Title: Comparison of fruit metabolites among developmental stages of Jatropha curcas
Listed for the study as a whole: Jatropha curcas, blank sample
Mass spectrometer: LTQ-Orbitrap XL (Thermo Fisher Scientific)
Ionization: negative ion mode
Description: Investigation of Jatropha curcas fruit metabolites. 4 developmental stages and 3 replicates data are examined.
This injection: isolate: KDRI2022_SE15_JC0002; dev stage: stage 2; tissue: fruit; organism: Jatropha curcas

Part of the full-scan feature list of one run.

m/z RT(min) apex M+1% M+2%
265.092 12.88 3.0e5 - -
330.082 12.88 1.4e5 - -
911.286 12.88 1.3e5 32 -
173.009 12.88 1.3e5 - -
117.019 12.88 1.3e5 - -
259.129 12.93 2.3e5 - -
300.108 12.93 1.5e5 - -
591.203 12.93 1.3e5 - -
112.985 12.93 1.1e5 - -
297.118 12.96 3.4e5 - -
489.182 12.96 2.2e5 - -
573.075 12.99 1.8e5 32 -
528.164 13.02 3.8e5 - -
327.035 13.02 2.9e5 - -
399.024 13.02 2.3e5 - -
164.950 13.02 1.5e5 - -
186.077 13.02 1.2e5 - -
1448.786 13.05 1.7e5 - -
1147.690 13.05 1.4e5 24 -
441.930 13.05 1.0e5 - -
660.396 13.07 2.2e5 22 -
494.121 13.07 1.8e5 - -
387.187 13.07 1.1e5 - -
842.227 13.07 1.0e5 51 -
175.024 13.10 3.1e5 - -
331.073 13.13 2.5e5 - -
825.191 13.13 2.0e5 33 -
644.211 13.13 1.7e5 31 -
539.124 13.13 1.5e5 - -
225.064 13.13 1.4e5 - -
187.108 13.13 1.2e5 - -
536.111 13.16 7.9e5 19 -
309.118 13.16 6.1e5 13 -
147.066 13.16 4.1e5 - -
479.139 13.16 3.5e5 - -
641.192 13.16 3.4e5 - -
959.250 13.16 1.7e5 - -
288.156 13.16 1.3e5 - -
620.229 13.16 1.2e5 - -
682.160 13.19 2.8e5 42 -
